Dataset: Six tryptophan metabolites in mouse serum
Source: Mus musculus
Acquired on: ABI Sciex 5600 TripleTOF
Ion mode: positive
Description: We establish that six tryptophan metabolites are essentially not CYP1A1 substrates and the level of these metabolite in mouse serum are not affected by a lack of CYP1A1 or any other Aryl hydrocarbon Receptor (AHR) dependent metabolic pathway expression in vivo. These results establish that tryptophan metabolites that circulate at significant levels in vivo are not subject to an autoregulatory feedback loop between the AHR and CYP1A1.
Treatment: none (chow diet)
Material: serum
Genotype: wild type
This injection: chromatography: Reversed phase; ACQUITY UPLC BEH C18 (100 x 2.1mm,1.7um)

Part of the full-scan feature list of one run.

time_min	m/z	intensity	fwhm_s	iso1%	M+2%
14.16	702.442	7.3e3	16	-	-
14.16	677.949	7.0e3	13	57	-
14.16	825.549	6.0e3	18	53	-
14.16	680.430	5.9e3	10	-	-
14.16	669.433	5.5e3	10	67	-
14.16	530.348	5.4e3	10	70	-
14.16	352.192	5.3e3	10	-	-
14.16	354.191	5.1e3	10	-	-
14.16	480.340	4.3e3	16	-	-
14.16	538.866	4.2e3	16	96	-
14.16	645.447	4.1e3	10	-	-
14.16	820.595	4.0e3	13	-	-
14.16	541.843	3.9e3	13	-	-
14.16	817.035	3.5e3	18	-	-
14.16	586.223	3.3e3	16	-	-
14.16	689.465	3.3e3	18	-	-
14.16	648.429	3.2e3	13	-	-
14.20	303.230	2.9e5	8	-	-
14.20	504.306	3.5e4	8	29	-
14.20	395.218	2.0e4	10	31	47
14.20	393.217	7.1e3	10	-	-
14.20	614.415	6.0e3	18	-	-
14.20	781.523	5.9e3	10	55	-
14.20	655.935	5.8e3	16	82	-
14.20	633.924	5.3e3	23	83	-
14.20	647.424	4.0e3	16	-	-
14.20	517.349	3.5e3	23	-	-
14.20	838.553	3.4e3	13	-	-
14.20	519.861	3.3e3	10	-	-
14.25	546.352	1.5e6	8	32	-
14.25	568.334	2.6e5	8	32	-
14.25	301.641	6.6e3	13	-	-
14.25	257.247	5.2e3	18	-	-
14.25	592.407	4.2e3	23	-	-
14.25	625.411	3.8e3	16	-	-
14.25	750.998	3.5e3	21	82	-
14.25	550.366	3.4e3	18	-	-
14.25	623.432	3.3e3	10	-	-
14.25	731.487	2.9e3	8	-	-
14.29	454.290	1.6e5	10	25	4
14.29	519.322	6.1e4	16	-	-
14.29	971.638	5.8e3	18	-	-
14.29	476.274	5.7e3	21	-	-
14.29	636.903	4.0e3	21	-	-
14.29	600.923	3.8e3	16	-	-
14.29	335.122	3.5e3	13	-	-
14.29	535.299	3.1e3	23	-	-
14.33	991.665	3.6e6	16	68	19
14.33	496.336	3.3e6	10	43	18
14.33	478.327	1.3e4	16	-	-
14.33	503.811	8.4e3	18	-	-
14.33	562.830	8.2e3	13	-	-
14.33	563.899	6.4e3	13	-	-
14.38	524.296	3.3e4	31	-	-
14.38	525.295	1.9e4	21	-	-
14.38	502.802	1.0e4	16	-	-
14.38	267.646	4.9e3	23	-	-
14.38	277.631	3.9e3	10	-	-
14.38	534.291	3.9e3	23	-	-
14.42	709.450	6.5e3	10	78	-
14.42	612.413	4.7e3	18	44	-
14.42	570.394	4.0e3	18	43	-
14.42	603.398	3.7e3	31	59	-
14.42	737.495	3.6e3	16	-	-
14.42	704.493	3.3e3	10	-	-
14.42	729.993	3.2e3	16	-	-
14.42	728.981	3.0e3	21	61	-
14.46	684.958	7.4e3	13	63	-
14.46	567.883	7.4e3	8	-	-
14.46	706.970	6.6e3	10	85	-
14.46	592.377	6.4e3	16	54	-
14.46	614.390	6.2e3	10	46	-
14.46	687.435	6.2e3	16	79	-
14.46	570.865	5.5e3	10	-	-
14.46	559.370	5.4e3	10	56	-
14.46	589.897	4.8e3	10	90	-
14.46	475.305	4.1e3	8	-	-
14.46	698.960	4.0e3	10	-	-
14.46	927.616	3.9e3	18	71	-
14.46	581.382	3.8e3	23	97	-
14.46	676.445	3.7e3	16	-	-
14.46	611.911	3.2e3	10	-	-
14.51	546.351	5.3e4	16	27	-
14.51	568.333	9.0e3	8	-	-
14.51	643.439	4.2e3	10	-	-
14.51	545.872	4.1e3	21	-	-
14.55	502.288	3.1e3	10	-	-
14.59	522.352	3.0e6	10	41	6
14.59	544.335	1.8e5	10	29	-
14.59	480.306	7.0e4	10	26	6
14.59	550.313	3.9e4	10	56	-
14.59	289.640	2.2e4	13	29	-
14.59	549.312	2.1e4	10	-	-
14.59	540.362	1.9e4	8	33	-
14.59	288.640	1.3e4	13	34	-
14.59	810.489	1.2e4	13	-	-
14.59	590.514	8.4e3	10	-	-
14.59	290.638	7.8e3	13	-	-
14.59	529.996	6.6e3	8	-	-
14.59	280.654	4.9e3	16	-	-
14.63	438.295	3.2e4	8	-	-
14.63	528.983	1.1e4	10	-	-
14.63	447.309	3.8e3	13	-	-
14.63	542.326	3.7e3	13	-	-
14.63	804.509	3.5e3	16	153	-
14.63	780.516	3.1e3	18	-	-
14.63	840.568	3.0e3	16	-	-
14.68	482.357	1.2e5	8	27	-
14.68	572.368	2.2e4	8	36	-
14.68	643.410	9.1e3	16	48	-
14.68	505.343	8.5e3	10	-	-
14.68	662.944	5.8e3	23	-	-
14.68	758.007	4.5e3	16	61	-
14.68	638.452	3.8e3	18	-	-
14.72	640.931	5.3e3	18	100	-
14.72	523.859	5.0e3	18	-	-
14.72	333.276	4.9e3	13	-	-
14.72	665.421	4.9e3	21	-	-
14.72	738.468	3.7e3	16	90	-
14.72	533.332	3.3e3	10	-	-
14.76	621.395	8.6e3	18	57	-
14.76	618.918	5.7e3	18	102	-
14.76	526.337	4.2e3	13	46	-
14.76	736.492	3.4e3	18	-	-
14.81	596.905	4.7e3	21	77	-
14.81	716.456	3.5e3	23	-	-
14.81	599.886	3.5e3	18	46	-
14.81	713.979	2.9e3	26	83	-
14.85	284.293	3.3e3	16	-	-
14.89	694.443	4.3e3	16	67	-
14.94	548.367	1.8e5	8	-	-
14.94	464.310	2.3e4	10	24	-
14.94	570.349	2.0e4	10	36	-
14.94	599.383	6.0e3	21	27	-
14.94	577.371	3.7e3	23	62	-
14.94	691.965	3.3e3	26	90	-
14.98	510.352	7.2e5	10	23	7
14.98	532.334	1.0e5	8	26	5
14.98	508.373	7.0e4	10	26	-
14.98	530.354	1.1e4	10	-	-
14.98	468.305	9.3e3	13	36	-
14.98	283.640	6.9e3	10	-	-
14.98	598.383	6.1e3	8	-	-
14.98	304.153	4.4e3	10	-	-
15.02	590.378	4.3e4	8	36	-
15.07	669.952	4.2e3	21	68	-
15.15	339.181	9.8e3	21	28	59
15.15	390.296	9.5e3	10	-	-
15.15	650.418	4.9e3	16	53	-
15.15	672.429	3.9e3	21	72	-
15.15	368.314	3.0e3	13	-	-
15.20	283.262	1.4e5	16	25	3
15.20	265.251	7.3e4	16	20	2
15.20	380.207	2.9e4	18	24	44
15.20	247.240	8.2e3	16	25	-
15.20	378.206	6.6e3	21	38	-
15.20	337.180	6.4e3	18	32	-
15.20	618.426	4.3e3	16	-	-
15.20	761.585	3.9e3	23	65	-
15.20	647.938	3.9e3	23	83	-
15.20	927.720	3.9e3	13	-	-
15.20	547.504	3.3e3	13	-	-
15.24	536.367	5.8e4	10	28	-
15.24	558.351	1.1e4	8	-	-
15.24	787.599	4.9e3	23	79	-
15.24	745.590	4.3e3	21	65	30
15.24	717.559	3.6e3	21	45	-
15.24	384.200	3.2e3	16	-	-
15.28	666.431	6.0e3	10	29	-
15.28	625.926	3.6e3	23	59	-
15.37	644.372	3.8e3	13	-	-
15.41	482.320	3.6e4	8	21	-
15.45	524.366	9.9e5	10	47	7
15.45	546.349	1.3e5	10	29	-
15.45	290.647	7.1e3	8	33	-
15.45	311.160	6.4e3	10	38	-
15.45	281.660	4.2e3	8	-	-
15.45	289.648	4.0e3	8	-	-
15.45	592.656	3.4e3	10	-	-
15.50	531.009	4.5e3	13	-	-
15.63	310.308	1.5e4	16	23	-
15.71	336.323	1.0e4	13	22	-
15.71	376.316	8.3e3	8	25	-
15.71	385.290	3.1e3	10	-	-
15.71	429.315	3.1e3	16	-	-
15.76	550.383	1.1e4	8	29	-
15.80	482.321	1.3e5	10	29	4
15.80	532.306	3.1e3	8	-	-
15.80	464.312	3.0e3	10	-	-
15.84	524.367	3.5e6	10	-	-
15.84	525.371	2.4e6	10	10	1
15.84	546.350	1.9e5	13	29	4
15.84	552.327	3.7e4	16	57	-
15.84	814.008	2.9e4	10	84	-
15.84	522.704	2.0e4	10	-	-
15.84	506.356	1.3e4	10	32	-
15.84	551.326	1.0e4	13	80	-
15.84	532.025	6.3e3	13	-	-
15.84	805.525	6.0e3	10	-	-
15.84	593.719	5.2e3	10	-	-
